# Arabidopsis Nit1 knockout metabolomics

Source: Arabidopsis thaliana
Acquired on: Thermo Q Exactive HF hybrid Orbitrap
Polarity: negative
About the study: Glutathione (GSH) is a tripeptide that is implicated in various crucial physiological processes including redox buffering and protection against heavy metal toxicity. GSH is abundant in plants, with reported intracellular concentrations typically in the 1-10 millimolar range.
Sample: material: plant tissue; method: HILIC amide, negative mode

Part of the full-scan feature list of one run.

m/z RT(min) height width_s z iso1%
533.1364 8.34 1.3e6 5 1 21
663.2001 8.34 1.0e6 3 1 30
89.0231 8.34 9.4e5 9 - -
577.1631 8.34 5.7e5 6 1 24
261.0729 8.34 3.1e5 4 - -
524.1604 8.34 2.5e5 2 - -
653.2158 8.34 2.4e5 1 - -
588.1555 8.35 8.9e5 2 - -
133.0425 8.35 4.3e5 2 - -
439.0860 8.35 3.7e5 5 - -
604.1294 8.35 3.0e5 2 - -
385.0990 8.35 2.7e5 3 - -
101.0234 8.36 7.2e5 4 - -
731.1906 8.36 2.8e5 2 - -
227.9365 8.36 2.6e5 8 - -
345.0829 8.37 1.1e6 2 1 18
192.0693 8.37 6.3e5 3 - -
389.0729 8.37 2.4e5 2 - -
226.0388 8.37 7.0e5 3 - -
313.1143 8.39 3.7e6 3 1 11
359.1198 8.39 2.5e6 3 1 15
174.0400 8.39 1.2e6 2 1 7
460.0923 8.39 3.2e5 2 1 19
531.2048 8.40 2.0e6 2 1 23
503.2100 8.40 8.0e5 2 1 21
447.1359 8.40 6.2e5 3 1 11
538.1784 8.40 5.4e5 3 1 22
479.1622 8.40 4.9e5 4 1 12
349.0908 8.40 3.0e5 2 - -
505.1415 8.40 2.9e5 3 - -
523.1887 8.40 2.8e5 3 1 19
171.0767 8.41 6.0e5 4 - -
257.0755 8.41 3.0e5 3 - -
219.0507 8.41 2.5e5 5 - -
274.0658 8.41 6.1e5 3 - -
146.9649 8.41 4.6e5 3 - -
105.0181 8.41 4.0e5 4 - -
91.0024 8.42 2.0e6 11 1 3
164.0378 8.43 5.8e5 3 - -
217.9915 8.43 3.1e5 2 - -
135.0288 8.44 1.8e6 8 - -
203.1032 8.44 9.4e5 3 - -
252.0837 8.44 7.0e5 4 - -
579.1793 8.44 4.0e5 2 - -
247.0935 8.44 3.9e5 5 - -
335.0624 8.44 2.5e5 6 - -
332.0832 8.44 2.4e5 2 - -
300.0574 8.45 1.0e6 1 - -
587.1603 8.45 9.0e5 2 1 20
129.0182 8.45 8.6e5 3 1 5
374.0941 8.45 5.9e5 2 - -
230.0393 8.45 5.1e5 2 - -
190.0715 8.45 3.9e5 4 - -
319.0912 8.45 4.8e5 4 - -
488.1816 8.45 2.7e5 3 - -
164.0708 8.46 4.1e5 3 - -
229.0826 8.46 3.1e5 3 - -
61.2604 8.47 1.6e6 2 - -
71.0124 8.47 1.6e6 3 - -
237.0438 8.47 1.3e6 5 1 12
133.0070 8.47 1.2e6 3 - -
133.0403 8.47 1.2e6 2 - -
61.2614 8.47 9.0e5 2 - -
459.1840 8.47 8.4e5 5 - -
502.1464 8.47 5.5e5 2 - -
457.1681 8.47 3.9e5 3 - -
491.0945 8.47 3.0e5 2 - -
101.0708 8.47 1.7e6 3 - -
125.0346 8.47 1.3e6 3 - -
147.2187 8.47 8.6e5 3 - -
109.0396 8.48 2.6e6 3 - -
230.0126 8.48 2.3e6 2 - -
487.1785 8.48 1.4e6 4 - -
144.5806 8.48 1.0e6 3 - -
142.9496 8.48 9.7e5 2 - -
659.2682 8.48 6.0e5 2 - -
149.0860 8.48 5.5e5 3 - -
152.9948 8.48 5.3e5 2 - -
513.1468 8.48 3.6e5 2 - -
165.0009 8.48 3.0e5 5 - -
135.0288 8.49 3.3e6 4 - -
242.0798 8.49 1.4e6 4 - -
145.5413 8.49 9.7e5 2 - -
329.0872 8.49 6.0e5 2 - -
180.0588 8.49 5.7e5 5 - -
213.0489 8.49 5.3e5 5 - -
117.0182 8.49 4.6e5 5 - -
148.0322 8.49 2.4e5 5 - -
166.0429 8.49 2.7e6 5 1 19
98.0235 8.49 2.4e6 2 - -
133.0077 8.49 1.3e6 4 - -
132.9851 8.49 1.1e6 5 - -
84.0442 8.49 1.1e6 2 - -
133.0423 8.49 9.9e5 3 - -
194.0487 8.49 4.4e5 2 - -
84.2691 8.50 1.3e6 2 - -
436.0865 8.50 1.1e6 2 - -
84.2707 8.50 6.1e5 3 - -
218.0667 8.50 3.6e5 2 - -
343.0987 8.51 2.9e5 2 - -
72.0077 8.52 3.2e6 1 - -
366.0903 8.52 3.1e6 3 1 11
232.9792 8.52 1.1e6 3 - -
432.1503 8.52 1.1e6 3 - -
231.0615 8.52 5.7e5 5 - -
227.0229 8.52 4.1e5 3 - -
356.0837 8.52 3.5e5 1 - -
608.2052 8.52 3.2e5 4 - -
422.1018 8.52 2.7e5 3 - -
187.0718 8.55 2.9e6 4 - -
158.0198 8.55 2.6e6 3 - -
176.0435 8.55 2.1e6 3 - -
274.9729 8.55 5.3e5 2 - -
90.0314 8.55 4.9e5 2 - -
462.0416 8.55 4.6e5 2 - -
343.9949 8.55 4.6e5 2 - -
302.0720 8.55 3.6e5 3 - -
371.1055 8.55 3.4e5 3 - -
119.0338 8.55 3.2e5 5 - -
309.0690 8.55 2.6e5 4 - -
229.9370 8.55 2.5e5 5 - -
274.0569 8.55 2.4e5 3 - -
373.0840 8.55 3.3e6 2 1 10
275.0411 8.55 2.8e6 3 1 13
221.0664 8.55 2.5e6 8 1 7
129.0183 8.55 2.0e6 5 - -
163.0240 8.55 2.0e6 7 1 5
341.0952 8.55 2.0e6 3 1 13
385.1214 8.55 1.8e6 3 - -
291.0698 8.55 1.6e6 2 - -
421.0981 8.55 1.5e6 4 - -
188.0558 8.55 1.4e6 6 - -
87.7752 8.55 1.2e6 2 - -
301.0202 8.55 1.1e6 2 - -
87.0075 8.55 1.0e6 7 - -
96.9684 8.55 9.0e5 7 - -
353.0364 8.55 8.8e5 3 - -
202.0352 8.55 8.6e5 4 - -
241.0466 8.55 8.4e5 4 - -
367.0743 8.55 8.0e5 3 - -
145.0132 8.55 7.9e5 3 - -
168.9900 8.55 7.7e5 3 - -
265.0566 8.55 7.6e5 3 - -
174.0400 8.55 7.6e5 8 - -
72.9918 8.55 7.4e5 3 - -
319.0308 8.55 7.2e5 4 - -
173.0083 8.55 7.0e5 7 - -
105.0311 8.55 6.9e5 3 - -
233.0301 8.55 6.9e5 5 - -
355.1113 8.55 6.5e5 2 - -
75.0074 8.55 6.3e5 3 - -
234.0254 8.55 6.3e5 5 - -
87.7769 8.55 5.9e5 2 - -
383.1054 8.55 5.6e5 2 - -
204.0508 8.55 5.4e5 3 - -
273.0249 8.55 5.1e5 4 - -
214.9863 8.55 5.1e5 2 - -
244.9632 8.55 5.0e5 2 - -
111.0076 8.55 4.5e5 6 - -
118.9974 8.55 4.5e5 4 - -
549.1385 8.55 4.4e5 2 - -
247.0463 8.55 4.3e5 3 - -
218.0667 8.55 4.3e5 2 - -
99.0075 8.55 3.9e5 4 - -
248.0776 8.55 3.6e5 2 - -
362.0369 8.55 3.4e5 2 - -
261.0730 8.55 3.4e5 8 - -
96.9589 8.55 3.3e5 2 - -
85.0282 8.55 3.2e5 3 - -
367.0525 8.55 3.2e5 2 - -
335.0258 8.55 3.2e5 3 - -
419.0475 8.55 3.2e5 2 - -
413.0993 8.55 3.1e5 2 - -
221.0300 8.56 3.0e6 4 1 8
238.0428 8.56 2.3e6 3 - -
235.0458 8.56 2.2e6 3 1 8
345.0457 8.56 8.5e5 2 - -
389.0581 8.56 7.0e5 3 - -
291.0360 8.56 6.7e5 3 - -
400.1109 8.56 6.0e5 2 - -
117.0181 8.56 6.0e5 3 - -
197.9896 8.56 6.0e5 2 - -
276.0362 8.56 5.0e5 3 - -
217.0826 8.56 5.0e5 3 - -
284.0413 8.56 4.8e5 3 - -
255.0544 8.56 4.6e5 13 - -
271.0574 8.56 4.3e5 3 - -
103.0025 8.56 4.0e5 6 - -
281.0880 8.56 3.6e5 2 - -
337.1143 8.56 3.3e5 2 - -
335.0626 8.56 3.3e5 2 - -
318.0468 8.56 2.7e5 2 - -
229.0349 8.56 2.6e5 2 - -
131.0450 8.57 1.5e6 1 - -
455.0977 8.57 4.6e5 4 - -
390.0983 8.57 3.8e5 2 - -
172.0220 8.57 3.4e5 2 - -
571.1203 8.57 3.4e5 2 - -
363.0206 8.57 2.8e5 3 - -
520.1651 8.57 2.7e5 2 - -
